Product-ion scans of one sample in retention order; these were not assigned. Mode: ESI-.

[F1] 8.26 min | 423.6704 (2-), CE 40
         M/Z norm. int. %
-------------------------
     78.9577            3
    218.6386            3
    227.2013          100

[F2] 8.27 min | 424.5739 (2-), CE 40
         M/Z norm. int. %
-------------------------
     78.9577            2
    214.0479            2
    227.2014          100
    228.2043            7

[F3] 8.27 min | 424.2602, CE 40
         M/Z norm. int. %
-------------------------
     78.9577            3
    227.2015          100
    228.2045            4

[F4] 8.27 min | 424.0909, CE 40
         M/Z norm. int. %
-------------------------
     78.9578            3
    227.2015          100

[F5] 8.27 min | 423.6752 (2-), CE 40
         M/Z norm. int. %
-------------------------
     78.9577            3
    218.4243            3
    227.2013          100

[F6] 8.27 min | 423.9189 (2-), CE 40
         M/Z norm. int. %
-------------------------
     78.9578            3
    214.0476            2
    227.2014          100

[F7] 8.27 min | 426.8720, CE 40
         M/Z norm. int. %
-------------------------
     78.9578            7
    227.2012           77
    228.2047           68
    229.2073          100
    230.2094            5

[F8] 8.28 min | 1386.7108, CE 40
         M/Z norm. int. %
-------------------------
    140.0108            2
    214.0482            3
    218.7583            2
    227.2011          100
    228.2048            3
    424.2466           41
    492.2339           10
    871.4830           22

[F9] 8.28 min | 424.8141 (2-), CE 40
         M/Z norm. int. %
-------------------------
     78.9578            3
    214.0482            2
    227.2014          100
    228.2045           11

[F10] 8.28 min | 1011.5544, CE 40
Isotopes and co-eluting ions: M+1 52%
         M/Z norm. int. %
-------------------------
     78.9577           25
    116.9268            7
    140.0108            3
    152.9948           25
    196.0371           11
    221.7698            2
    227.2010          100
    228.2049            4
    253.2162            4
    267.2327            3
    424.2458           26
    586.2993           89
    587.3062            5
   1011.5629            3

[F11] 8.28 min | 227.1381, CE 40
         M/Z norm. int. %
-------------------------
    224.7740           55
    227.1349          100

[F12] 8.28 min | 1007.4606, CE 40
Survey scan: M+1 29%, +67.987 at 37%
         M/Z norm. int. %
-------------------------
     78.9577            5
    152.9949            2
    196.0372            2
    214.0484            2
    218.7503            2
    227.2010          100
    228.2043            4
    424.2469           39
    492.2342           17
    871.4867            7

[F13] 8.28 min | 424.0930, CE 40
         M/Z norm. int. %
-------------------------
     78.9578            3
    227.2014          100

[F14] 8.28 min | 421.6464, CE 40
         M/Z norm. int. %
-------------------------
     69.9858            4
     78.9578           35
    118.1295            4
    152.9945           48
    218.7621            9
    225.1853           41
    227.2020            8
    253.2169          100
    254.2210           10

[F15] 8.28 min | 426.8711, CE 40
         M/Z norm. int. %
-------------------------
     78.9578            6
    140.0107            3
    227.2012           78
    228.2046           73
    229.2073          100
    230.2092            5

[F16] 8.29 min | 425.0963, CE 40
         M/Z norm. int. %
-------------------------
     78.9578            7
    140.0103            3
    214.0479            3
    227.2013           87
    228.2047          100

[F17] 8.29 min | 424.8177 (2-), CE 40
         M/Z norm. int. %
-------------------------
     78.9577            3
    217.5650            2
    227.2014          100
    228.2045           10

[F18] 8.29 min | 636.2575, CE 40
         M/Z norm. int. %
-------------------------
     78.9577          100
     90.0190            5
     96.9684           45
    152.9947           55
    171.0057           12
    178.1511            6
    227.2013           37
    248.9237            5
    256.0454            6
    381.2015           16
    636.2537           35

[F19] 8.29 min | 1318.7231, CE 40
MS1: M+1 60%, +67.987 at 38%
         M/Z norm. int. %
-------------------------
    214.0476            2
    227.2013          100
    228.2045            3
    424.2468           44
    425.2507            2
    871.4838           21
    872.4858            2

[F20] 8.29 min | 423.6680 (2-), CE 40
         M/Z norm. int. %
-------------------------
     78.9578            2
    227.2012          100

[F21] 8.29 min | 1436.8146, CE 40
         M/Z norm. int. %
-------------------------
    152.9947           13
    196.0363            8
    221.7509           13
    221.7720           10
    227.2009          100
    424.2470           25
    511.4101            5
    586.2988           89
    613.8343            6
    664.7316            6
    792.5114            6
   1073.7338            6
   1204.6410            6

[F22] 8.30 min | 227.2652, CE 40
         M/Z norm. int. %
-------------------------
    218.7464          100
    221.7577           97

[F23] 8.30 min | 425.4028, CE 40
         M/Z norm. int. %
-------------------------
     78.9578            5
    214.0477            2
    227.2013           42
    228.2048          100
    228.2253            2
    229.2075            2

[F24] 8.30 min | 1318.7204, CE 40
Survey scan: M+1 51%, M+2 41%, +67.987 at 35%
         M/Z norm. int. %
-------------------------
    227.2014          100
    228.2038            3
    424.2471           46
    871.4846           22

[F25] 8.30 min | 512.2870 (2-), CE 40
         M/Z norm. int. %
-------------------------
     78.9579           16
     86.8421            5
    152.9948           47
    186.3513            5
    196.0377            5
    218.0752           18
    218.1155           10
    224.7874            5
    228.2043            4
    267.2326          100
    268.2381            8
    512.2884           45
    757.3370            8
    826.8061            5

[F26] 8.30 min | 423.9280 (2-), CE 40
         M/Z norm. int. %
-------------------------
     78.9578            2
    214.0481            2
    227.2015          100

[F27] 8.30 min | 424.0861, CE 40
         M/Z norm. int. %
-------------------------
     78.9578            3
    227.2016          100
    228.2050            2

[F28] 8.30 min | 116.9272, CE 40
         M/Z norm. int. %
-------------------------
     99.9247           18
    100.9247            3
    116.9278          100

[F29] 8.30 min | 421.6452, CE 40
         M/Z norm. int. %
-------------------------
     50.9974            3
     78.9579           36
    110.9839            4
    152.9949           43
    167.0106            4
    171.0053            3
    185.0217            4
    218.7544            4
    225.1862           28
    227.2005            4
    253.1864            4
    253.2171          100
    254.2205           10
    338.2161            4

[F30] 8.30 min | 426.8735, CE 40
         M/Z norm. int. %
-------------------------
     78.9578            7
    140.0111            2
    227.2013           77
    228.2046           68
    229.2074          100
    230.2092            6

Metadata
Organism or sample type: Edwardsiella tarda
Mass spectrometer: Agilent 6470A
Sample: material: Bacterial cells; time: 5 h; medium: M9 minimal medium; treatment: control (no arginine); strain: ATCC 15947; chromatography: Normal phase; Agilent ZORBAX Eclipse Plus C18 (100 x 2.1 mm, 3.5 µm)
Data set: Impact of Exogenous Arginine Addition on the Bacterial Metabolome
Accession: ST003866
